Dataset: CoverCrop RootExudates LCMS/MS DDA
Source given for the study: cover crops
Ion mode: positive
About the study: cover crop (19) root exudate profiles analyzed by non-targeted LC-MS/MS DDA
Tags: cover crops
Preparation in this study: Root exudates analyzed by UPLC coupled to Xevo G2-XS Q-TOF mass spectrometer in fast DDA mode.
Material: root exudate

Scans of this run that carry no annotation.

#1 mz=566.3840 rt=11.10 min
122.1086:76.5,125.0982:45.1,137.0977:39.2,138.0594:41.2,191.1456:43.1,206.1567:41.2,213.1090:51.0,215.1677:39.2,253.0814:100.0,253.1033:41.2,257.0318:51.0,267.8484:47.0,273.0940:80.4,301.0865:41.2,313.1146:60.8,313.2762:62.7,329.2639:39.2,414.1518:80.4,421.1102:45.1,441.8055:43.1,466.3576:47.0,469.3569:45.1,482.2566:64.7,484.2988:88.2,487.2218:47.0,489.3151:39.2,493.2535:39.2,520.9315:41.2

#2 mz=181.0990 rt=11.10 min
57.9373:6.3,58.9429:2.4,58.9555:2.4,81.0723:3.1,93.0483:2.8,95.0144:2.8,95.0832:2.9,98.9624:100.0,98.9698:33.0,98.9888:6.9,116.0592:2.2,127.0571:2.2,138.0509:2.4,140.0522:2.5,141.0722:2.4,145.1009:2.3,167.0664:7.7,179.0888:2.4

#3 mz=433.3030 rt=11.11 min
83.0860:42.9,95.0881:46.9,121.1050:44.9,123.9448:75.5,157.1211:51.0,171.1154:57.1,192.1071:40.8,193.1246:75.5,201.0908:51.0,207.1073:69.4,218.0213:59.2,229.0440:67.3,259.9874:49.0,260.2137:67.3,261.2511:53.1,274.1011:79.6,287.2740:55.1,301.2169:67.3,311.1515:100.0,313.1639:49.0,341.2789:49.0,353.1900:67.3,363.8679:51.0,386.8884:49.0,393.2130:77.5,393.2353:51.0,394.2291:59.2,415.1395:44.9

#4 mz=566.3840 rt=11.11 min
128.0816:35.1,129.0582:54.4,144.9837:43.9,157.0888:71.9,177.1361:36.8,213.1654:38.6,231.2096:40.4,319.2957:56.2,320.2603:42.1,324.0316:64.9,371.2854:61.4,379.6767:40.4,397.1490:38.6,403.3195:50.9,418.7645:50.9,421.3068:38.6,427.2644:91.3,466.3120:49.1,484.9569:79.0,485.2548:42.1,492.1295:49.1,524.3557:36.8,525.2094:47.4,531.4009:57.9,548.4229:73.7,550.5089:100.0,555.5005:52.7,555.8210:38.6

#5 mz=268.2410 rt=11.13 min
67.0529:48.5,80.9726:20.6,81.0693:29.9,86.0991:43.3,95.0866:20.6,98.0629:20.6,98.9889:26.8,119.0870:20.6,124.0429:27.8,137.0496:20.6,138.1378:30.9,157.0999:41.2,172.1290:21.6,185.1785:22.7,186.0349:24.7,194.0941:43.3,199.0412:20.6,199.1524:47.4,207.9934:20.6,210.1275:100.0,213.0562:23.7,213.1699:21.6,214.1723:24.7,225.1302:28.9,227.1624:22.7,228.2367:21.6,239.1253:21.6,254.1621:35.0

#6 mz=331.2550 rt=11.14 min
69.0700:100.0,71.0863:55.2,81.0605:35.8,82.0724:46.7,82.0774:88.7,83.0944:56.7,85.1039:33.8,89.0591:44.8,93.0661:37.3,95.0834:67.9,105.0662:35.8,107.0841:40.3,109.1054:38.8,113.1337:37.3,123.1165:35.8,158.1019:58.2,162.1307:44.8,176.0691:52.2,189.1591:43.3,192.1873:34.3,201.0782:49.2,205.0807:37.3,218.0893:35.8,241.2040:46.3,257.1874:53.7,272.1776:47.8,276.1443:56.7,291.2894:44.8

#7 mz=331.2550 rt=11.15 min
67.0594:30.5,71.0825:28.6,81.0681:24.1,83.0848:33.2,83.0888:43.2,83.0934:44.7,95.0836:81.8,95.0930:45.5,95.0982:100.0,97.1032:24.1,97.1090:32.1,105.0743:43.5,109.1007:49.3,119.0857:27.5,123.1176:26.3,149.1316:32.1,151.1517:26.3,175.0569:28.6,177.0447:63.0,191.1649:27.5,202.1217:39.0,217.1081:27.5,230.9704:28.6,231.0383:29.8,241.1896:29.8,272.1547:27.5,281.2290:33.2,290.1562:26.3

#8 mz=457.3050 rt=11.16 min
145.0668:24.7,166.9153:28.1,167.0600:41.6,199.1013:23.6,245.2165:22.5,259.1667:44.0,259.1758:27.0,271.0236:24.7,277.1252:63.1,277.1467:22.5,293.1431:37.1,295.2051:50.6,295.2398:22.5,296.1887:25.8,335.0846:24.7,353.3291:28.1,358.8319:44.9,363.3055:27.0,398.0715:27.0,410.2310:28.1,411.0300:24.7,416.2583:32.6,417.2245:29.2,417.2502:62.9,417.3362:57.3,439.3190:23.6,440.1659:36.0,457.3102:100.0

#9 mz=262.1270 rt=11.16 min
100.0861:25.3,105.0701:32.6,117.0566:24.1,121.1017:21.7,122.1004:26.6,129.0668:21.7,147.1120:55.5,156.0834:39.8,157.0848:25.3,178.0779:61.6,179.0895:22.9,179.8811:30.2,191.1526:25.3,203.0838:27.8,206.0805:27.8,206.0955:99.0,220.1252:22.9,221.0420:27.8,228.9450:37.4,232.1106:24.8,233.1100:49.5,234.1307:21.7,246.1225:21.7,246.2242:22.9,247.1295:80.8,247.1466:84.5,248.1415:100.0,248.1568:22.3

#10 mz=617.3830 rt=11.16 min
79.0532:32.0,205.1324:40.0,208.1783:34.7,209.1331:32.0,215.1743:32.0,238.9910:37.3,247.1657:26.7,250.1209:32.0,342.0107:26.7,388.1835:36.0,425.0242:26.7,426.7436:30.7,493.2630:25.3,513.8419:26.7,517.2724:30.7,518.3259:26.7,533.2899:68.0,534.3381:33.3,541.3032:29.3,547.2367:100.0,556.4515:37.3,557.3762:33.3,565.2902:28.0,573.3792:30.7,573.4031:60.0,573.4753:41.3,600.4498:32.0,610.6328:28.0

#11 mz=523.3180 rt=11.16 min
85.1042:10.1,87.0430:9.6,111.1141:10.5,118.0537:11.0,125.1303:12.5,211.1083:11.5,225.2187:10.1,234.0802:10.5,241.1602:14.4,245.1539:28.8,259.0934:17.3,266.0412:12.0,282.3206:11.0,290.1534:10.5,293.1929:12.5,311.1494:13.4,317.2287:11.5,361.2424:12.0,365.2605:10.5,368.1634:12.0,398.2525:12.5,405.3059:18.2,442.1497:11.5,483.1271:12.0,496.3243:16.8,496.8416:15.8,505.2030:31.7,523.3215:100.0

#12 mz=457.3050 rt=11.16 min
119.0874:41.5,121.0950:62.2,163.1579:50.0,167.1486:74.4,175.1511:60.9,184.1089:53.7,192.1395:30.5,205.1225:34.1,206.0080:31.7,223.0985:29.3,225.1654:32.9,231.2256:100.0,237.1042:29.3,296.1263:36.6,296.1806:26.8,331.2591:28.0,356.2857:26.8,358.2140:29.3,365.3222:29.3,375.3732:26.8,383.2423:43.9,413.2857:31.7,417.2343:84.1,417.2756:33.3,417.2956:81.7,439.2337:29.3,439.3946:60.9,440.2516:31.7

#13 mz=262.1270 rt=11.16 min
116.0454:5.8,119.0838:4.6,129.0730:4.6,132.0858:5.1,144.0489:4.6,156.0742:11.4,156.0837:5.6,163.0900:11.4,177.0245:8.6,182.9330:7.3,192.0603:6.1,199.1201:6.1,204.0984:10.1,205.1061:5.6,206.1049:4.6,230.1044:6.3,232.1114:46.5,233.1135:24.3,234.1192:4.8,234.1599:8.3,235.2099:4.8,246.1261:23.0,246.2226:5.1,247.1387:100.0,248.0676:7.1,248.1235:7.1,248.1500:5.8,257.1716:7.1

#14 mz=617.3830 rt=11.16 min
112.1045:9.0,125.0008:9.0,150.9384:9.0,155.0876:7.6,161.0924:8.3,223.1529:7.9,229.1603:11.5,257.0521:9.0,266.1603:12.6,293.1659:7.6,302.0695:9.4,303.2610:9.4,315.1951:10.1,351.1996:9.7,373.6682:9.0,385.2296:9.0,397.3025:7.6,438.4876:7.6,446.2866:11.9,455.3271:8.7,460.2719:12.6,471.8685:10.5,477.2483:11.9,519.3327:9.4,533.2560:8.3,534.9929:9.7,599.3626:7.9,617.3868:100.0

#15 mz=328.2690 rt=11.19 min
81.0730:40.6,91.0404:81.2,103.0598:39.1,122.1072:32.8,131.0920:34.4,132.0378:45.3,137.1094:76.6,149.1360:35.9,150.0625:68.8,175.1410:34.4,185.1369:46.9,188.1042:32.8,200.0731:34.4,214.1299:76.6,214.1578:32.8,217.1523:51.6,230.2382:100.0,242.1129:32.8,243.2066:75.0,251.1758:32.8,253.0991:32.8,270.2166:37.5,272.2018:64.1,283.2935:51.6,285.2487:43.8,287.0534:48.4,288.2691:65.6,297.2137:45.3

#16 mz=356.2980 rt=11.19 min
67.0580:34.3,97.0352:100.0,107.0923:47.2,137.1285:35.7,144.0007:57.2,155.0027:30.0,161.0457:70.0,163.0524:51.4,165.8844:52.8,170.9953:35.7,189.0693:34.3,189.1411:28.6,201.0767:65.7,201.1576:28.6,201.9720:48.6,218.1897:30.0,223.1422:34.3,244.2000:28.6,245.0964:38.6,254.1149:31.4,267.0575:35.7,271.1360:30.0,272.0420:30.0,274.2509:28.6,307.2418:51.4,315.2092:31.4,315.2658:32.8,336.1724:48.6

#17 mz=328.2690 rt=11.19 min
81.0706:31.2,91.0386:51.6,115.0601:54.7,133.1024:37.5,135.1217:46.9,160.0718:40.6,162.0520:45.3,162.1172:35.9,177.1116:39.1,188.0842:43.8,190.1238:31.2,191.1530:37.5,199.0586:100.0,203.1019:31.2,204.1475:37.5,213.0737:46.9,243.1900:32.8,245.1032:51.6,246.1320:64.1,258.1858:37.5,259.1072:37.5,259.2047:46.9,268.3069:64.1,287.1866:50.0,287.2462:54.7,300.0981:40.6,300.2653:37.5,311.1893:64.1

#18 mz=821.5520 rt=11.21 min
130.0597:3.8,278.1911:5.1,351.3346:4.3,386.1907:4.2,389.1698:4.0,440.3788:3.8,508.4836:6.5,523.4878:3.6,527.0137:4.9,568.2349:4.0,601.7934:7.5,602.3373:4.0,603.3134:11.5,624.4645:4.0,635.3270:4.3,672.8489:8.1,684.5607:4.2,690.4279:10.9,725.0010:4.2,761.4005:3.6,763.5669:4.0,773.5375:3.6,779.4822:3.6,786.0776:7.1,813.4194:4.0,821.5569:100.0

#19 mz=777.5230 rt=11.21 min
173.1192:1.5,184.0713:1.8,213.1126:1.6,284.1318:1.8,328.1978:1.4,353.1283:1.4,394.8432:1.6,445.3052:2.1,481.8972:2.1,487.3500:1.5,557.3974:1.5,592.4414:2.8,602.4459:2.3,618.4768:3.4,628.2673:1.5,647.3977:2.7,648.3620:3.6,659.4270:1.4,686.3735:1.9,690.6609:1.4,693.2172:1.4,703.5366:1.8,708.2792:1.9,736.8655:1.6,769.5496:1.7,772.4071:2.0,774.1280:1.9,777.5305:100.0

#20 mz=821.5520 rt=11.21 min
117.0876:4.0,187.1386:4.2,252.1889:4.2,259.1512:3.3,301.1162:6.0,347.2311:3.8,431.3548:4.5,435.1351:3.5,466.3593:3.5,479.2646:3.3,481.3314:5.5,536.8779:3.5,581.5458:3.8,591.4366:3.3,653.3282:4.7,661.4385:4.0,678.9503:4.3,679.1867:3.7,682.8813:3.2,700.0267:3.5,722.4149:3.3,735.3340:5.7,763.3322:3.0,772.0150:3.5,782.4787:4.2,787.3736:3.0,804.9730:5.3,821.5615:100.0

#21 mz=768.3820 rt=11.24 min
100.1148:2.6,179.1031:3.0,266.0521:3.4,271.1130:2.3,284.1352:2.2,292.1289:2.6,355.2317:3.2,367.1647:2.3,435.1733:2.2,444.8316:2.9,489.8759:2.1,509.7179:2.3,511.3947:2.7,568.2419:2.2,578.4120:3.1,608.3882:3.1,611.6055:2.1,617.4361:2.5,631.4684:2.5,641.8618:3.2,649.3854:4.1,688.4891:2.9,712.0605:2.3,724.4046:2.3,727.3220:2.4,728.9583:3.0,751.5422:2.3,768.3893:100.0

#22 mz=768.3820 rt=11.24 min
166.0921:27.5,231.1976:9.8,308.2072:9.3,315.1653:8.8,362.2640:9.3,419.3069:9.3,540.1049:8.8,540.1993:12.8,566.8445:24.5,593.2439:14.2,619.3582:9.3,627.0706:9.8,634.9579:8.8,637.3684:11.8,648.3932:9.3,688.4960:9.3,711.2796:12.3,717.3339:9.8,723.4154:9.3,732.3702:8.8,745.4686:12.3,750.5151:16.2,751.4334:13.7,768.3729:100.0

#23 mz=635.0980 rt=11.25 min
153.1078:65.1,176.1566:51.2,190.1266:58.1,195.0540:58.1,202.1540:53.5,209.0985:90.7,222.1668:86.0,247.1147:65.1,250.1748:62.8,271.1603:86.0,336.2859:69.8,368.8354:51.2,395.3585:55.8,402.4576:53.5,448.7946:100.0,459.2440:55.8,507.1874:58.1,525.1806:51.2,548.7952:62.8,558.3867:55.8,565.8632:58.1,592.3461:97.7,595.3174:65.1,595.3470:60.5,600.2653:53.5,600.3163:55.8,608.4132:58.1,617.4566:51.2

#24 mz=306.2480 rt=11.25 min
69.0759:31.7,79.0540:36.6,79.0591:42.9,100.1109:75.6,107.0881:31.7,113.0804:28.0,126.0842:30.5,134.0994:56.1,135.1262:73.2,148.1096:29.3,150.1511:61.0,154.1672:100.0,163.1554:47.5,165.1689:30.5,179.1867:29.3,181.1381:36.6,186.1194:30.5,206.1943:47.5,214.1719:41.5,218.9786:30.5,221.1086:31.7,234.1379:28.0,236.2013:67.0,242.9198:43.9,251.2223:48.8,264.1711:39.0,278.2020:78.0,291.1999:74.4

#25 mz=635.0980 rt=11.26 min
131.1105:51.6,146.0682:100.0,156.1016:29.7,186.9289:31.3,194.1163:28.1,232.1160:37.5,233.1150:87.5,306.2410:40.6,313.2766:34.4,324.0861:39.1,383.3453:31.3,385.1782:29.7,399.1860:32.8,412.3229:35.9,440.3395:31.3,444.7646:46.9,447.3012:42.2,447.9031:29.7,461.8443:51.6,473.8393:46.9,489.1684:29.7,505.2977:31.3,520.3593:60.9,547.9622:46.9,549.1743:43.8,569.8109:31.3,609.3676:42.2,617.4678:31.3

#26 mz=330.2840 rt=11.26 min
55.0568:2.1,95.0835:2.1,109.1043:3.5,161.1270:2.4,162.1335:2.9,163.1548:3.5,165.1193:2.2,175.0611:3.4,189.0730:3.7,191.1471:3.8,199.1484:3.0,202.1600:4.5,204.1817:4.6,213.1032:2.3,215.0813:2.8,227.1922:2.3,233.1007:2.7,233.2107:3.0,247.1325:3.3,272.1180:4.1,285.1060:2.2,289.2387:2.4,289.2666:3.9,299.1913:2.8,312.2758:2.3,313.2528:5.3,324.0881:2.8,330.2800:100.0

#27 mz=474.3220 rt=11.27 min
147.1277:34.4,152.1185:27.7,157.0341:100.0,157.1316:53.3,175.1314:20.2,217.0770:26.9,242.1657:25.2,244.8333:18.5,248.1331:21.0,308.2446:26.9,313.2665:21.0,315.2677:20.2,357.1418:21.8,364.3069:51.3,391.0712:19.3,415.3274:34.4,417.1170:21.0,421.3190:19.3,422.3603:20.2,423.0427:25.2,434.1654:22.7,434.2679:37.0,439.3228:23.5,456.4025:22.7,457.2875:19.3,457.3611:26.0,466.3028:24.4,474.3269:41.2

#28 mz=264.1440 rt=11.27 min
59.0639:15.0,77.0331:8.5,79.0542:8.9,100.9556:8.9,136.1270:8.5,149.0146:12.2,154.0612:11.3,171.1213:11.8,178.0492:9.7,180.0834:11.3,181.0305:9.3,195.0896:8.5,196.9722:29.6,206.1016:21.9,207.0707:13.0,207.1078:23.1,209.1390:13.0,216.1066:15.4,221.1146:54.2,221.1221:100.0,221.1357:58.2,222.1028:8.5,222.1262:79.8,223.9807:13.8,234.1320:18.6,235.1183:10.9,236.1167:21.5,248.0599:19.0

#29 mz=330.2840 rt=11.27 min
95.0865:6.9,109.0980:9.7,111.0552:4.4,123.1174:4.3,137.1323:5.8,139.1022:6.5,154.0776:5.6,161.0404:6.5,163.1151:3.7,186.0528:7.3,207.1303:4.1,217.0961:3.7,223.0214:3.2,229.1083:5.6,231.1575:6.4,243.1232:10.2,257.1312:7.6,259.2227:3.7,260.1996:3.3,263.1901:4.4,273.1429:3.3,281.2194:3.7,285.1596:3.7,294.2158:4.3,313.1100:4.4,313.2383:3.5,316.1031:7.8,330.2852:100.0

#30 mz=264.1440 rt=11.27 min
67.0581:28.4,123.0852:12.8,141.8728:15.1,143.0003:11.0,148.0755:11.5,165.0431:13.3,166.0312:11.0,166.0698:13.8,166.0830:12.4,187.0368:17.0,192.0970:11.5,193.0911:17.0,193.1343:10.5,194.1112:11.0,207.1113:12.8,208.1100:17.4,208.1276:13.8,217.1001:13.3,220.1059:12.4,221.1199:82.5,222.1095:11.0,222.1234:48.1,222.1339:100.0,223.1237:35.9,223.9850:41.7,236.1199:23.4,236.1475:11.0,249.1665:22.5

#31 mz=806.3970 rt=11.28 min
175.1332:5.8,224.8794:6.3,319.1369:4.5,340.1558:5.3,350.1674:9.8,372.1577:7.0,424.2623:4.5,456.8735:5.0,488.8892:4.5,510.4146:9.0,510.6750:9.3,618.3427:5.0,624.3557:7.3,642.4017:5.5,644.8657:7.8,648.3962:16.6,686.7665:4.5,708.6955:10.6,722.9037:8.3,727.3900:5.3,760.5197:6.8,761.3737:4.5,764.9481:4.8,766.3541:4.5,766.4283:5.0,792.5804:5.0,798.9707:5.0,806.3973:100.0

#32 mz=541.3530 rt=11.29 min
144.0609:37.9,160.9911:28.8,181.1048:31.8,188.0664:54.5,256.2602:56.1,270.9542:31.8,273.0872:62.1,300.1892:28.8,324.1602:50.0,340.3272:36.4,373.1262:34.8,380.1393:40.9,385.1903:34.8,386.1870:78.8,386.2560:30.3,442.2946:62.1,458.9980:50.0,466.9101:31.8,495.3575:42.4,500.3474:30.3,501.2364:56.1,501.2643:100.0,501.3542:71.3,502.4190:34.8,505.0785:40.9,506.3150:30.3,524.3099:37.9,524.3735:36.4

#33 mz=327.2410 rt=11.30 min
71.0845:32.3,77.0321:50.0,82.0548:35.3,95.0902:100.0,101.0461:35.3,111.0542:67.6,112.1249:55.9,115.0593:70.6,124.1178:55.9,129.0742:60.3,130.0602:29.4,136.0772:29.4,147.0980:35.3,151.1497:64.7,152.0586:30.9,162.8291:30.9,176.8642:44.1,195.0629:30.9,200.1414:41.2,201.9879:36.8,206.0179:30.9,217.1467:54.4,229.1897:33.8,241.1970:50.0,257.2324:48.5,281.2299:36.8,284.1869:33.8,285.3039:47.0

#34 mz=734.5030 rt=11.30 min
494.4177:5.9,512.4307:100.0,513.4396:40.6,674.4847:3.4,674.5143:3.9,675.4802:2.2,675.5003:2.5,695.8431:2.0,734.5017:3.8

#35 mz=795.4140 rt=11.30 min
185.1174:5.2,215.1410:7.5,377.1017:5.7,414.1176:5.0,420.1987:7.0,421.3336:5.5,498.9722:5.0,513.4491:6.5,515.2941:5.5,531.2471:10.5,535.4551:4.5,544.8459:5.0,587.3147:4.5,588.2395:6.2,593.1946:5.5,598.9589:6.7,603.0994:5.7,670.2589:7.0,684.9788:4.7,711.2271:5.0,711.3502:4.5,713.2168:5.0,755.0789:4.5,755.4536:5.7,778.5495:8.2,780.3896:6.2,795.4109:100.0

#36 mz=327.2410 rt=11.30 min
77.0371:46.8,81.0699:45.6,83.0525:30.4,83.0886:84.0,91.0576:43.0,95.0866:100.0,98.9757:31.7,121.0964:45.6,127.0571:30.4,150.0974:27.9,151.1410:29.1,162.0937:31.7,164.0830:74.7,172.1084:41.8,185.1418:92.4,187.1154:35.4,188.1057:41.8,198.1365:30.4,215.0659:41.8,227.0187:27.9,229.1224:27.9,243.1789:30.4,246.9346:36.7,256.2043:32.9,256.2218:43.0,259.1518:72.2,286.3080:31.7,312.1898:31.7

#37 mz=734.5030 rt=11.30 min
467.3797:2.8,494.4266:3.8,512.4304:100.0,513.4210:8.7,513.4372:24.5,513.4610:2.4,593.4846:3.1,674.4825:11.8

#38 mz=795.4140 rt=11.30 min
89.0687:7.0,146.0630:4.4,177.1026:4.4,183.1431:11.7,221.1341:6.6,362.2602:6.6,451.2416:6.1,484.2003:5.1,504.9499:5.3,538.2348:5.6,551.1487:5.8,551.5206:5.1,561.8073:5.1,599.8805:6.1,613.4091:5.3,620.0061:6.3,647.2537:6.1,652.2463:4.9,659.1395:4.9,687.4279:7.0,710.4893:8.0,713.9733:6.3,721.2321:4.9,754.3928:9.5,755.3930:9.5,759.6068:7.3,765.8473:7.8,795.4153:100.0

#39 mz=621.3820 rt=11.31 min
114.0906:5.2,137.0580:5.2,138.0899:5.8,206.0565:6.1,211.0407:6.6,249.0113:8.0,259.1247:5.5,266.1073:9.1,266.2091:5.5,302.0683:7.2,333.0936:5.2,347.1822:6.1,351.2353:6.9,385.1794:11.9,430.2219:8.3,434.3794:8.3,449.2799:7.7,453.1585:5.5,455.3133:11.6,507.3579:12.1,533.7474:14.9,555.1087:5.5,561.3329:11.3,581.4185:5.5,585.3040:6.6,610.3663:10.5,614.3924:5.5,621.3883:100.0

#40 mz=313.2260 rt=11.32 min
82.0763:22.3,95.0854:36.8,102.9504:34.9,110.1071:23.2,113.0571:22.3,120.0195:36.8,129.0772:21.3,147.0910:22.3,152.0394:21.3,157.0934:25.2,160.1123:35.9,173.0904:26.2,182.1040:47.5,186.9840:33.9,190.1229:52.3,190.1289:100.0,197.9826:21.3,211.1112:70.7,218.2031:24.2,230.1618:31.0,231.1194:36.8,232.2152:32.0,252.1604:22.3,255.2039:30.0,257.2198:29.1,271.2807:24.2,273.0822:24.4,295.2236:46.5

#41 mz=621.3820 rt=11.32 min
103.0532:17.2,152.1138:19.0,157.1181:17.2,164.1550:23.3,187.0618:18.1,216.1786:17.2,259.1063:100.0,262.1361:18.1,295.2405:21.6,321.1893:23.3,336.3440:20.7,337.0955:17.2,351.1422:18.1,354.2241:17.2,384.9450:20.7,389.2021:17.2,434.3615:23.3,445.2482:18.1,449.3113:17.2,458.3510:16.4,478.2976:17.2,481.3860:18.1,487.3191:18.1,488.3830:21.6,510.7039:20.7,519.2226:18.1,599.8696:17.2,604.4092:20.7

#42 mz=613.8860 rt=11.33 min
84.0829:32.4,89.0572:35.3,115.0739:32.4,129.1036:29.4,133.0942:33.8,159.1396:42.6,175.1344:36.8,177.1194:67.6,221.1390:38.2,269.2472:38.2,310.3153:32.4,325.3167:33.8,371.2288:36.8,379.2941:38.2,445.2419:29.4,445.2886:72.1,464.2945:35.3,473.3488:76.7,485.2079:29.4,490.1847:35.3,493.9471:35.3,524.3401:30.9,532.9205:30.9,533.2689:42.6,562.4055:38.2,568.3433:36.8,583.3754:100.0,599.0084:39.7

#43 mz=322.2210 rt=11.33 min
97.1080:100.0,121.0989:45.2,141.0782:34.5,152.0361:63.1,165.1253:34.5,167.0783:51.2,167.9925:30.9,169.0017:41.6,176.1525:40.5,177.1040:35.7,198.1347:82.1,210.0200:90.5,237.1359:72.6,238.1240:26.2,240.1316:26.2,240.2343:46.4,248.1253:28.6,250.1266:39.3,250.1644:26.2,252.1778:30.9,264.1700:38.1,264.1818:57.1,266.0311:50.0,266.1513:54.7,266.1653:46.4,279.2093:29.7,281.0433:50.0,282.0594:26.2

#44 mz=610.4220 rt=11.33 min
117.0911:21.9,169.0418:19.0,237.1191:24.8,238.9562:18.2,287.1627:17.5,311.2867:19.7,315.1233:18.2,354.1530:19.0,442.3247:29.9,464.3191:46.7,478.3724:19.0,482.2495:18.2,509.2759:24.8,518.7017:24.1,520.4257:100.0,526.3448:21.2,529.3182:21.2,550.4219:18.2,567.4519:18.2,570.1988:22.6,577.3533:22.6,592.2776:27.0

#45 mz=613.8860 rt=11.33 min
80.9507:23.8,89.0638:22.8,114.0913:29.2,133.0918:44.4,168.1808:23.8,196.8704:27.1,301.0681:41.2,313.2661:22.8,314.2854:34.7,325.1581:22.8,341.1221:35.7,346.2579:23.8,362.7315:29.2,371.2383:23.8,427.3690:32.5,461.2376:24.9,473.3328:33.6,473.3470:100.0,485.2184:29.2,515.2734:28.2,533.2595:27.1,533.2874:22.8,557.3405:58.5,571.2314:32.5,573.3594:28.2,592.3514:27.1,595.3912:26.0,603.7828:24.9

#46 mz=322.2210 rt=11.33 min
95.0870:16.3,109.1017:31.4,109.1077:31.4,123.0881:21.6,123.1153:13.1,135.0605:13.1,141.0938:18.3,149.1295:32.7,150.0381:32.7,155.1156:13.7,163.1107:13.1,164.0708:15.0,167.9955:45.8,168.1504:13.1,169.0132:13.1,209.1129:15.0,212.1162:28.1,213.1192:22.2,223.1379:22.9,239.0853:13.7,264.1772:17.6,266.1551:13.7,267.1830:17.6,281.0640:100.0,282.1928:22.9,282.2905:60.5,293.1305:23.5,294.0604:16.3

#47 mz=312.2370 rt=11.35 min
83.0879:13.0,95.0877:12.0,106.0777:22.0,109.1011:16.5,109.1076:15.5,123.1118:12.5,123.1283:15.0,132.0853:12.0,153.1688:15.5,156.0843:12.5,171.1074:12.0,183.1263:25.0,198.1309:12.5,199.0815:21.0,199.1475:19.0,208.1145:32.5,212.1464:20.0,214.1225:26.5,225.1521:21.0,228.1812:28.5,251.1752:12.0,252.1831:13.5,254.1937:37.0,279.1667:13.5,294.2094:39.4,294.2276:100.0,296.1755:40.5,312.2381:31.5

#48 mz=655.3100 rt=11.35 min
117.0897:5.1,144.0779:4.4,181.1259:5.5,184.0768:4.6,233.1770:4.8,301.0800:8.3,317.2026:7.9,321.2386:4.4,335.2265:5.3,340.2143:6.1,341.1968:5.9,369.1803:12.9,369.1974:5.5,416.2760:8.7,485.9039:6.9,503.2876:5.9,531.3653:4.4,543.1888:7.9,543.2118:4.4,544.1967:5.1,544.2174:13.1,571.2610:4.6,579.2830:5.9,599.2507:100.0,600.2457:13.2,600.2633:27.4,615.1062:4.8,655.3010:12.2

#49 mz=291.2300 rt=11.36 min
67.0567:22.3,77.0369:29.5,81.0688:65.5,85.0648:20.9,93.0750:36.7,95.0873:30.2,120.0921:28.8,136.1183:24.5,137.1338:26.6,138.1400:33.8,166.1155:27.3,179.0889:28.8,203.0805:31.7,207.1119:34.5,220.1042:26.6,221.1210:100.0,222.1250:29.5,223.1295:33.1,233.1357:58.3,235.1462:20.9,249.0708:30.2,249.1529:34.5,250.1706:26.6,251.0460:33.1,262.1558:62.6,263.1656:38.1,276.1697:30.2,276.2512:36.0

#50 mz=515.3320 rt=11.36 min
100.1131:34.7,138.0519:27.8,201.0530:43.1,219.0449:31.9,227.1387:29.2,257.0917:27.8,259.0745:43.1,282.1842:29.2,293.1378:29.2,319.1382:31.9,320.1810:27.8,348.2056:55.6,391.2192:27.8,392.2786:27.8,412.3553:34.7,429.3296:51.4,434.3870:56.9,457.3585:59.7,469.3489:38.9,474.0871:40.3,476.0033:41.7,481.3177:100.0,499.3660:37.5

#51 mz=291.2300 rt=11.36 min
79.0541:18.6,81.0706:21.7,81.0738:45.3,95.0860:39.5,105.0714:19.4,124.1176:51.1,124.1246:27.1,179.0901:29.5,210.1953:25.6,218.1187:18.6,220.1111:35.7,221.1183:100.0,222.1260:20.2,222.1357:26.4,232.1168:44.2,233.1101:29.5,234.1207:18.6,234.1452:25.6,235.1421:80.6,236.1415:20.2,248.1495:21.7,249.1538:35.7,250.1185:20.2,262.1714:24.8,263.1610:38.7,264.0897:20.2,277.1826:31.0,277.1976:31.0
